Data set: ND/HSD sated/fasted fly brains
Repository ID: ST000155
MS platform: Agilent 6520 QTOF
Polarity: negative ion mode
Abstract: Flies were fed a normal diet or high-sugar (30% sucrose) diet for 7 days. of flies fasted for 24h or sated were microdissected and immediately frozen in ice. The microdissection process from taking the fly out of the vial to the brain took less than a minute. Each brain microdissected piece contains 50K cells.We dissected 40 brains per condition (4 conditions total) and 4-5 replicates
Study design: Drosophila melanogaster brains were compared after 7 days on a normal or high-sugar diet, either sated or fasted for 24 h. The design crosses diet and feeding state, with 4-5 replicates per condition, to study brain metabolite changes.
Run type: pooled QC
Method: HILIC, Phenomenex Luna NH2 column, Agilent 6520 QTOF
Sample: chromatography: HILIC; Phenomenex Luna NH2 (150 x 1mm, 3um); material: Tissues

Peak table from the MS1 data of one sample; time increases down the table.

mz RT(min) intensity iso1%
700.803 27.49 7.9e2 -
934.419 27.49 7.4e2 -
644.498 27.51 1.3e3 -
596.806 27.51 1.0e3 -
551.820 27.51 8.3e2 -
364.889 27.53 1.9e3 -
673.479 27.53 1.2e3 45
829.439 27.53 1.1e3 37
855.452 27.54 1.7e3 47
699.495 27.56 1.9e3 43
212.916 27.56 1.3e3 -
174.056 27.56 9.8e2 -
249.161 27.56 8.2e2 -
631.249 27.58 1.5e3 39
141.017 27.59 7.8e2 -
690.761 27.59 7.4e2 -
413.873 27.61 1.8e3 -
475.302 27.61 1.5e3 -
285.047 27.61 1.3e3 -
358.881 27.61 1.3e3 -
681.789 27.61 7.3e2 -
734.764 27.63 7.5e2 -
168.963 27.64 8.2e2 -
479.326 27.64 7.5e2 -
213.012 27.66 2.4e3 -
742.538 27.66 9.5e2 45
374.854 27.66 9.2e2 -
155.060 27.68 1.2e3 -
253.020 27.68 9.7e2 -
176.933 27.69 8.7e2 -
276.928 27.71 8.4e2 -
728.558 27.71 8.3e2 -
700.800 27.71 7.3e2 -
311.905 27.73 1.6e3 -
196.905 27.73 1.6e3 -
379.909 27.73 9.6e2 -
700.793 27.74 9.6e2 -
330.849 27.74 8.4e2 -
177.040 27.78 1.1e3 -
293.178 27.78 8.9e2 -
306.076 27.78 7.5e2 -
176.046 27.79 1.7e3 -
595.778 27.79 1.1e3 -
283.265 27.81 1.4e3 -
330.913 27.81 1.3e3 -
254.905 27.83 1.3e3 -
209.935 27.83 1.2e3 -
672.754 27.84 8.6e2 -
399.863 27.86 1.5e3 -
358.877 27.86 1.1e3 -
272.880 27.88 1.0e3 -
691.977 27.88 9.0e2 -
198.954 27.91 9.1e2 -
285.045 27.94 1.1e3 -
613.786 27.94 7.8e2 -
358.883 27.98 8.9e2 -
356.991 27.99 1.0e3 -
630.795 27.99 1.0e3 -
516.804 27.99 9.4e2 -
708.773 27.99 8.5e2 -
287.912 28.01 1.4e3 -
212.912 28.01 1.1e3 -
120.038 28.01 9.3e2 -
551.815 28.01 7.6e2 -
270.881 28.03 2.4e3 -
710.473 28.03 1.4e3 -
166.024 28.03 1.1e3 -
275.880 28.03 7.6e2 -
459.828 28.03 7.3e2 -
199.170 28.04 9.4e2 -
233.043 28.06 1.0e3 -
1041.043 28.09 2.0e3 -
723.479 28.11 2.0e3 -
291.085 28.13 1.3e3 -
285.099 28.13 1.0e3 -
439.877 28.14 1.8e3 -
150.936 28.14 1.6e3 -
710.974 28.14 1.3e3 72
723.982 28.16 1.5e3 89
810.461 28.16 1.0e3 66
196.905 28.18 1.5e3 -
314.902 28.19 1.4e3 -
293.891 28.21 2.4e3 -
235.181 28.21 1.6e3 -
233.047 28.21 9.3e2 -
637.784 28.21 7.8e2 -
152.931 28.23 1.3e3 -
330.915 28.24 1.1e3 -
176.045 28.26 2.5e3 -
595.777 28.26 8.9e2 -
478.836 28.26 8.9e2 -
1030.006 28.26 8.7e2 -
168.965 28.26 8.1e2 -
416.873 28.28 1.3e3 -
291.087 28.28 1.0e3 -
253.023 28.28 8.0e2 -
356.995 28.29 9.3e2 -
247.050 28.29 7.6e2 -
289.906 28.29 7.5e2 -
354.854 28.31 1.1e3 -
655.792 28.31 1.1e3 -
417.072 28.31 7.6e2 -
468.238 28.33 2.1e3 -
455.838 28.33 1.4e3 -
1000.924 28.33 1.3e3 -
173.075 28.34 1.2e3 -
937.485 28.34 1.2e3 -
441.875 28.34 1.0e3 -
596.802 28.36 9.8e2 -
413.821 28.38 1.4e3 -
254.903 28.38 7.9e2 -
293.175 28.38 7.9e2 -
260.918 28.39 1.2e3 -
285.096 28.39 1.0e3 -
810.966 28.39 7.3e2 -
312.906 28.41 2.2e3 -
171.139 28.41 1.1e3 -
939.498 28.41 7.8e2 -
194.935 28.43 2.1e3 -
176.930 28.44 1.1e3 -
330.911 28.46 9.0e2 -
212.916 28.46 8.8e2 -
177.043 28.46 8.3e2 -
435.085 28.49 1.4e3 -
441.870 28.49 1.1e3 -
967.997 28.49 8.8e2 -
639.782 28.49 8.0e2 -
227.202 28.51 1.1e3 -
235.920 28.51 8.5e2 -
209.933 28.51 7.9e2 -
168.964 28.53 9.4e2 -
285.100 28.53 8.9e2 -
193.056 28.53 8.9e2 -
1030.013 28.54 1.1e3 -
431.835 28.54 7.4e2 -
254.907 28.56 9.4e2 -
293.177 28.56 7.5e2 -
339.894 28.58 1.1e3 -
371.870 28.58 8.8e2 -
596.797 28.58 8.8e2 -
285.048 28.59 1.2e3 -
330.915 28.59 9.2e2 -
120.037 28.61 7.6e2 -
174.058 28.63 7.7e2 -
622.818 28.63 7.4e2 -
314.900 28.64 9.6e2 -
339.898 28.64 9.4e2 -
468.232 28.64 8.7e2 -
682.789 28.66 8.3e2 -
313.907 28.66 8.2e2 -
439.875 28.68 1.5e3 -
233.044 28.68 1.3e3 -
958.974 28.68 7.4e2 -
432.832 28.68 7.3e2 -
469.246 28.69 1.7e3 34
723.480 28.69 1.7e3 -
455.834 28.71 1.7e3 -
198.954 28.71 9.6e2 -
312.905 28.73 2.6e3 -
596.810 28.73 8.6e2 -
94.980 28.73 8.3e2 -
691.976 28.76 1.1e3 -
212.914 28.78 9.6e2 -
580.813 28.81 1.2e3 -
356.994 28.81 9.5e2 -
152.933 28.81 8.5e2 -
374.853 28.83 8.7e2 -
285.048 28.86 1.2e3 -
314.905 28.86 1.0e3 -
372.865 28.89 9.0e2 -
655.793 28.89 7.3e2 -
501.840 28.91 8.7e2 -
516.806 28.91 7.6e2 -
253.020 28.93 8.7e2 -
354.854 28.94 1.0e3 -
380.905 28.96 1.5e3 -
330.915 28.96 1.1e3 -
596.801 28.96 9.3e2 -
209.935 28.96 7.9e2 -
196.904 28.98 1.1e3 -
469.246 28.98 8.0e2 -
435.086 28.99 1.1e3 -
358.880 29.03 1.1e3 -
258.036 29.03 9.8e2 -
371.867 29.03 8.4e2 -
595.777 29.03 8.3e2 -
168.961 29.03 7.7e2 -
186.973 29.04 1.5e3 -
116.998 29.04 8.4e2 -
656.789 29.06 1.3e3 -
287.913 29.08 1.2e3 -
134.972 29.08 7.5e2 -
638.788 29.09 1.3e3 -
177.039 29.09 1.0e3 -
431.832 29.11 7.4e2 -
253.018 29.13 9.8e2 -
595.786 29.13 9.1e2 -
380.905 29.14 1.3e3 -
330.911 29.14 1.0e3 -
314.899 29.14 9.9e2 -
